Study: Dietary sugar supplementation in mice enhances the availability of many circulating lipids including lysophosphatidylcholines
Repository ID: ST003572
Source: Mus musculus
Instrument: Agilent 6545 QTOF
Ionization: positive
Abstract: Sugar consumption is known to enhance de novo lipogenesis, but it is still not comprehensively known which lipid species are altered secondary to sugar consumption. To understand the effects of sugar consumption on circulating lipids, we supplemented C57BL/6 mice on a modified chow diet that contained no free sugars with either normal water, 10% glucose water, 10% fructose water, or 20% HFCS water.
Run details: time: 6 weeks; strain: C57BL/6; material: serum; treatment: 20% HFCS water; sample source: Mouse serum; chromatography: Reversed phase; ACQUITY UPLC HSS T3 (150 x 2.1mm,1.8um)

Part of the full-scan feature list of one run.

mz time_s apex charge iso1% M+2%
766.6 1129 4.4e4 - - -
750.6 1131 8.5e5 1 49 12
764.6 1131 5.0e5 1 54 11
663.5 1131 2.6e5 1 39 7
680.5 1131 5.9e4 1 39 7
778.6 1131 4.0e4 1 46 11
1342.9 1131 1.3e4 1 91 -
736.5 1131 8.1e3 1 45 14
685.4 1131 4.6e4 1 39 7
1347.9 1131 1.7e4 1 91 -
707.5 1131 1.1e4 1 42 11
701.4 1132 4.0e3 - - -
788.6 1134 3.0e3 - - -
615.5 1143 2.6e3 1 42 -
714.6 1148 2.6e3 1 52 15
512.4 1148 9.1e3 1 36 8
804.6 1148 3.9e3 1 55 -
641.5 1149 8.2e3 1 37 8
636.6 1149 3.0e3 1 49 19
714.6 1157 3.1e3 1 53 14
806.6 1159 2.7e3 1 47 19
813.7 1166 1.1e4 1 47 12
835.7 1166 3.8e3 1 53 -
666.7 1169 2.6e3 1 54 11
652.7 1170 5.5e3 1 42 11
565.6 1170 4.5e3 1 36 9
587.5 1170 2.5e3 1 41 -
445.4 1174 2.4e3 1 40 -
782.6 1177 2.2e3 1 47 18
832.7 1185 4.0e4 1 45 11
810.7 1185 1.3e4 1 49 12
806.7 1187 1.9e4 1 46 12
784.7 1187 6.2e3 1 47 14
617.5 1190 5.4e3 1 43 11
612.6 1190 2.5e3 1 39 -
643.5 1195 1.5e4 1 41 10
638.6 1196 1.0e4 1 41 11
339.3 1196 2.6e3 1 18 -
419.4 1200 3.1e4 1 26 4
163.1 1200 7.8e3 1 15 -
531.5 1200 7.3e3 1 38 8
219.2 1200 3.7e3 - - -
548.5 1200 5.7e5 1 37 5
475.4 1200 9.1e4 1 25 4
569.4 1200 1.9e4 1 32 10
553.5 1201 2.4e4 1 33 7
402.4 1201 4.5e3 1 31 -
820.7 1214 9.2e3 1 49 14
798.7 1215 3.1e3 1 43 14
529.5 1224 9.9e3 1 33 8
834.7 1239 1.4e4 1 48 10
812.7 1240 4.1e3 1 54 15
758.2 1246 5.6e3 1 73 -
670.6 1249 1.4e4 1 40 9
648.6 1249 7.5e3 1 44 8
735.7 1249 4.4e3 1 54 16
630.6 1249 2.5e3 1 47 13
644.6 1251 3.5e3 1 39 10
792.6 1260 8.3e3 - - -
792.6 1266 1.5e4 1 50 -
806.6 1266 8.1e3 1 53 -
658.6 1275 3.4e3 1 46 14
647.5 1281 4.7e4 1 38 7
832.2 1289 1.1e4 1 76 -
834.2 1289 7.3e3 1 48 23
859.3 1290 3.0e3 1 74 -
861.3 1290 2.1e3 1 48 27
672.6 1297 6.9e3 1 47 -
650.6 1298 3.8e3 1 47 11
737.8 1298 2.8e3 1 57 13
735.6 1314 2.3e3 1 49 -
934.3 1323 2.2e3 1 84 -
906.3 1323 4.2e3 1 89 -
933.3 1323 2.2e3 - - -
711.6 1324 4.6e3 1 53 13
735.6 1338 3.5e3 1 52 15
812.7 1339 8.2e3 1 59 16
817.6 1339 8.0e3 1 56 16
882.7 1340 2.7e3 1 58 24
774.7 1341 2.1e3 1 65 20
980.3 1350 2.6e3 1 96 -
750.7 1351 4.3e3 1 54 -
968.8 1363 6.1e3 1 68 23
973.7 1363 3.8e3 1 69 23
923.7 1366 2.8e3 1 59 19
918.8 1366 4.0e3 1 64 -
1054.3 1372 2.1e3 1 97 -
994.8 1373 9.5e3 1 75 23
999.7 1373 3.9e3 1 69 24
944.8 1373 7.4e3 1 72 -
949.7 1373 3.2e3 1 63 -
844.7 1381 3.2e3 1 59 19
970.8 1383 1.3e4 1 68 20
975.7 1383 3.5e3 1 64 22
1040.9 1383 2.4e3 1 79 29
940.8 1385 3.4e3 - - -
964.8 1385 2.9e3 1 74 -
875.7 1385 2.6e3 1 54 19
894.8 1386 1.0e4 1 61 -
870.8 1386 9.3e3 1 55 -
899.7 1386 3.3e3 - - -
941.8 1387 2.2e3 - - -
920.8 1389 9.9e4 1 57 14
990.9 1389 1.8e4 1 67 20
925.7 1389 1.5e4 1 59 17
1004.9 1389 6.1e3 1 64 25
946.8 1391 5.8e4 1 66 18
1016.9 1391 9.9e3 1 68 23
951.7 1391 9.8e3 1 62 22
1030.9 1391 3.5e3 1 67 -
738.6 1396 3.1e3 1 48 19
980.9 1398 2.5e3 - - -
901.7 1399 6.6e3 1 62 -
966.9 1400 9.8e3 1 59 -
890.8 1400 4.2e3 1 59 19
896.8 1400 4.6e4 1 58 -
820.7 1400 1.1e4 1 47 14
851.7 1402 6.6e3 1 56 15
846.8 1403 8.5e4 1 50 11
916.8 1403 2.2e4 1 55 15
972.8 1403 7.2e3 1 71 -
930.9 1403 6.0e3 1 61 22
877.7 1405 1.6e4 1 52 15
872.8 1405 2.9e5 1 55 13
942.9 1405 6.3e4 1 60 16
956.9 1405 1.6e4 1 60 19
969.9 1405 9.2e3 - - -
922.8 1407 2.9e5 - - -
898.8 1408 1.3e5 1 59 14
968.9 1408 2.4e4 1 60 16
982.9 1408 6.8e3 - - -
910.8 1409 2.4e3 1 75 -
922.8 1409 3.3e5 1 68 20
992.9 1409 5.4e4 1 63 -
1006.9 1409 1.4e4 1 64 -
927.7 1409 1.4e4 1 57 -
948.8 1410 2.8e5 1 68 19
1018.9 1410 3.5e4 1 66 20
1032.9 1410 9.0e3 1 70 25
953.8 1411 1.1e4 1 57 18
975.8 1412 5.5e3 1 50 -
974.8 1412 4.8e3 - - -
834.8 1412 4.4e3 1 51 18
860.8 1413 8.2e3 1 58 17
930.9 1413 3.3e3 1 60 -
886.8 1416 4.3e3 1 68 24
903.7 1417 8.3e3 1 64 -
929.8 1417 1.1e4 1 64 19
983.9 1417 4.1e3 - - -
898.8 1418 1.2e5 1 56 -
994.9 1418 2.8e4 1 67 18
1008.9 1418 7.4e3 1 75 24
924.8 1419 1.8e5 1 61 16
853.7 1420 7.4e3 1 64 15
1143.0 1420 2.6e3 1 75 28
822.8 1421 2.2e4 1 51 12
892.8 1421 7.1e3 1 52 16
874.8 1421 9.5e5 - - -
848.8 1421 3.6e5 1 63 15
932.9 1421 2.7e4 1 52 15
918.9 1422 1.1e5 1 57 13
879.7 1422 1.4e4 1 52 17
575.5 1422 3.8e3 1 41 -
577.5 1423 2.1e3 1 45 -
874.8 1424 1.4e6 1 60 19
944.9 1424 3.5e5 1 74 20
958.9 1424 9.9e4 1 60 15
930.9 1424 5.7e3 1 61 -
880.7 1425 7.0e3 - - -
601.5 1425 3.3e3 1 41 -
900.8 1425 6.7e5 1 63 20
970.9 1425 1.5e5 1 65 16
984.9 1425 3.5e4 1 60 16
956.9 1426 2.4e3 1 62 -
905.8 1428 9.9e3 1 52 -
712.6 1428 3.4e3 1 52 15
976.8 1428 5.1e3 1 73 -
950.8 1429 2.4e4 1 61 24
1021.9 1430 2.4e3 - - -
836.8 1431 6.4e3 1 53 17
906.9 1431 2.9e3 1 55 -
862.8 1432 2.2e4 1 52 15
932.9 1432 7.6e3 1 65 -
888.8 1433 2.3e4 1 58 16
952.8 1433 8.6e3 1 77 27
958.9 1433 8.5e3 - - -
726.6 1433 2.2e3 - - -
893.8 1433 2.1e3 1 71 -
971.9 1434 9.3e3 - - -
367.3 1434 3.2e3 1 27 -
1022.9 1434 2.2e3 1 76 27
931.8 1434 8.1e3 - - -
914.8 1434 2.9e3 1 78 -
1010.9 1435 7.6e3 1 74 24
996.9 1436 3.0e4 1 60 19
693.6 1436 1.7e4 1 46 11
932.8 1436 5.0e3 1 30 -
926.8 1436 1.1e5 1 58 -
671.6 1436 4.0e3 1 53 15
688.6 1437 5.0e5 1 53 10
876.8 1438 8.9e5 - - -
881.8 1438 1.4e4 1 52 16
880.8 1438 4.1e3 - - -
902.8 1439 9.7e5 - - -
850.8 1439 1.3e5 1 52 11
920.9 1439 4.4e4 1 60 14
934.9 1439 1.1e4 1 49 13
824.8 1439 4.4e3 1 59 18
894.9 1439 2.2e3 1 64 24
877.8 1440 1.2e6 1 28 5
946.9 1440 7.0e5 1 65 21
960.9 1440 1.8e5 1 62 15
932.9 1440 1.2e4 1 60 -
577.5 1440 9.2e3 1 34 -
917.8 1440 2.8e3 1 79 29
902.8 1442 1.2e6 1 63 21
972.9 1442 3.7e5 1 73 21
986.9 1442 8.8e4 1 62 16
930.8 1442 1.1e4 1 23 -
603.5 1442 9.3e3 1 34 -
958.9 1442 5.9e3 1 62 -
908.8 1442 2.9e3 - - -
714.6 1444 1.6e6 1 49 13
929.8 1444 3.1e4 - - -
741.6 1444 2.5e3 1 48 12
369.4 1444 6.0e5 1 27 3
161.1 1444 9.2e3 1 14 14
697.6 1444 8.1e3 1 49 11
175.1 1444 5.3e3 1 14 9
243.2 1444 3.7e3 - - -
257.2 1444 3.0e3 1 30 -
215.2 1444 2.4e3 1 22 -
998.9 1445 1.3e4 - - -
907.8 1445 6.1e3 1 58 19
928.8 1446 4.2e4 - - -
999.9 1446 8.5e3 1 33 -
864.8 1446 5.0e3 - - -
1012.9 1446 4.0e3 1 72 24
719.6 1446 2.7e4 1 40 10
702.6 1447 7.9e3 1 51 12
954.9 1448 3.8e3 1 77 30
934.9 1448 4.9e3 1 70 -
864.8 1448 1.0e4 1 56 15
664.6 1449 3.7e4 1 42 9
890.8 1449 2.8e4 1 55 15
916.8 1449 8.2e3 1 67 26
895.8 1449 2.1e3 1 65 -
383.4 1449 8.2e3 1 29 5
695.6 1450 1.3e4 1 49 -
690.6 1450 1.2e6 - - -
728.6 1451 1.8e4 1 49 12
189.2 1453 5.0e3 1 19 -
201.2 1453 4.7e3 1 18 -
273.3 1453 3.9e3 1 23 15
261.3 1453 2.8e3 1 23 -
207.2 1453 2.3e3 - - -
690.6 1453 3.2e6 1 54 13
673.6 1453 5.4e4 1 44 9
161.1 1453 2.9e4 1 12 12
175.1 1453 1.7e4 1 15 9
215.2 1453 7.8e3 1 16 -
203.2 1453 6.3e3 1 15 -
287.3 1453 5.2e3 1 23 -
229.2 1453 5.2e3 1 20 20
193.2 1453 4.3e3 1 16 -
165.2 1453 3.7e3 1 14 -
205.2 1453 3.3e3 1 20 -
151.1 1453 3.0e3 - - -
221.2 1453 2.3e3 1 23 -
159.1 1453 2.2e3 - - -
235.2 1453 2.1e3 - - -
369.4 1454 2.2e6 1 27 3
243.2 1454 1.1e4 1 22 18
1041.9 1454 1.0e4 1 76 27
257.2 1454 9.7e3 1 20 -
247.2 1454 6.2e3 1 22 18
259.2 1454 6.1e3 1 25 -
217.2 1454 4.8e3 - - -
233.2 1454 4.5e3 - - -
305.2 1454 4.4e3 1 22 -
386.4 1454 3.3e3 1 30 -
179.2 1454 3.1e3 1 18 -
313.3 1454 2.2e3 - - -
219.2 1454 4.8e3 - - -
718.6 1455 3.9e3 1 23 -
878.8 1457 8.7e4 1 55 12
904.8 1457 3.1e5 1 60 14
974.9 1457 1.2e5 1 64 17
930.9 1457 9.3e4 1 61 16
948.9 1457 3.7e4 1 57 16
1000.9 1457 2.9e4 1 63 19
962.9 1457 8.1e3 1 56 18
852.8 1457 4.6e3 1 50 15
922.9 1457 2.3e3 1 58 21
988.9 1458 2.6e4 1 61 17
1014.9 1458 6.4e3 1 71 21
935.8 1459 2.6e3 1 34 22
936.8 1459 2.4e3 1 24 23
909.8 1459 6.9e3 1 69 28
956.9 1459 4.0e3 1 82 -
383.4 1460 7.6e3 - - -
716.6 1461 2.8e4 1 47 -
742.7 1461 1.3e4 1 57 15
397.4 1461 5.0e3 1 33 -
963.9 1461 2.4e3 - - -
721.6 1461 2.1e3 1 37 -
705.6 1462 4.3e4 1 26 4
383.4 1462 8.3e4 1 25 3
709.6 1462 5.4e3 1 47 13
704.6 1463 1.4e5 1 47 8
671.6 1464 4.4e3 1 44 -
918.9 1464 4.4e3 1 61 21
305.2 1464 3.6e3 1 27 -
675.6 1464 7.8e3 1 49 13
892.8 1464 4.2e3 1 56 20
640.6 1465 3.9e4 1 41 7
991.9 1465 5.2e3 1 71 27
219.2 1465 3.4e3 1 19 -
666.6 1466 1.9e6 1 48 11
369.4 1466 1.4e6 1 25 3
257.2 1466 6.1e3 1 24 -
386.4 1466 4.1e3 1 28 -
259.2 1466 4.0e3 1 21 -
247.2 1466 3.8e3 1 21 20
189.2 1466 3.4e3 1 21 27
217.2 1466 3.3e3 - - -
287.3 1466 3.2e3 1 32 -
193.2 1466 2.8e3 - - -
165.2 1466 2.4e3 1 16 -
1017.9 1466 3.2e4 1 74 22
161.1 1466 1.9e4 1 12 14
175.1 1466 9.6e3 1 16 12
243.2 1466 6.6e3 1 22 -
649.6 1466 6.0e3 1 48 14
229.2 1466 3.5e3 1 19 21
233.2 1466 2.9e3 1 19 -
201.2 1466 2.8e3 - - -
205.2 1466 2.2e3 - - -
215.2 1467 4.9e3 1 17 -
203.2 1467 3.6e3 - - -
273.3 1467 2.7e3 1 25 19
666.6 1467 1.8e6 1 50 12
836.8 1468 2.5e3 1 53 16
862.8 1469 4.1e3 1 57 20
888.8 1471 2.6e3 - - -
692.6 1472 3.1e5 1 53 -
932.9 1472 1.6e4 1 59 17
718.7 1472 3.5e4 1 49 11
397.4 1472 1.9e4 1 28 4
906.9 1472 1.4e4 1 57 16
1002.9 1472 6.4e3 1 63 20
958.9 1472 6.3e3 1 61 23
976.9 1472 6.1e3 1 67 21
1029.0 1472 2.3e3 1 62 -
697.6 1473 6.4e3 1 51 13
990.9 1473 2.5e3 1 59 -
964.9 1473 2.8e3 1 13 29
938.9 1474 4.0e3 1 69 28
383.4 1474 5.0e3 - - -
964.9 1475 2.5e3 - - -
680.6 1478 4.7e4 1 42 9
383.4 1478 3.9e4 1 27 4
654.6 1478 3.1e3 1 49 15
685.6 1478 2.3e3 1 49 14
381.4 1478 2.1e3 1 36 -
920.9 1478 3.4e3 1 55 23
946.9 1479 3.5e3 1 76 -
706.7 1479 5.6e3 1 51 15
934.9 1482 4.5e3 1 62 17
960.9 1482 3.4e3 1 69 27
397.4 1482 8.7e3 1 32 4
1324.2 1482 3.7e3 1 95 -
694.7 1483 1.2e4 1 52 13
890.9 1483 7.7e3 1 58 22
864.8 1483 7.4e3 1 58 21
369.4 1483 8.4e5 - - -
916.9 1483 2.8e3 1 65 26
257.2 1485 4.2e3 1 23 -
386.4 1485 4.0e3 1 32 -
215.2 1485 3.3e3 1 18 -
229.2 1485 2.7e3 1 26 21
369.4 1485 1.2e6 1 27 3
668.6 1485 7.3e5 1 45 10
1020.0 1485 1.1e5 1 74 22
161.1 1485 1.4e4 1 15 16
1319.2 1485 1.1e4 1 101 -
175.1 1485 7.7e3 1 16 11
243.2 1485 5.1e3 1 24 27
287.3 1485 3.0e3 1 23 -
189.2 1485 2.9e3 1 19 19
247.2 1485 2.8e3 - - -
651.6 1485 2.6e3 1 53 13
273.3 1485 2.1e3 1 29 -
259.2 1486 3.4e3 1 25 -
233.2 1486 2.6e3 1 20 -
217.2 1486 2.5e3 1 21 -
201.2 1486 2.4e3 1 20 -
219.2 1486 2.3e3 1 22 -
203.2 1486 3.0e3 1 16 -
193.2 1486 2.4e3 - - -
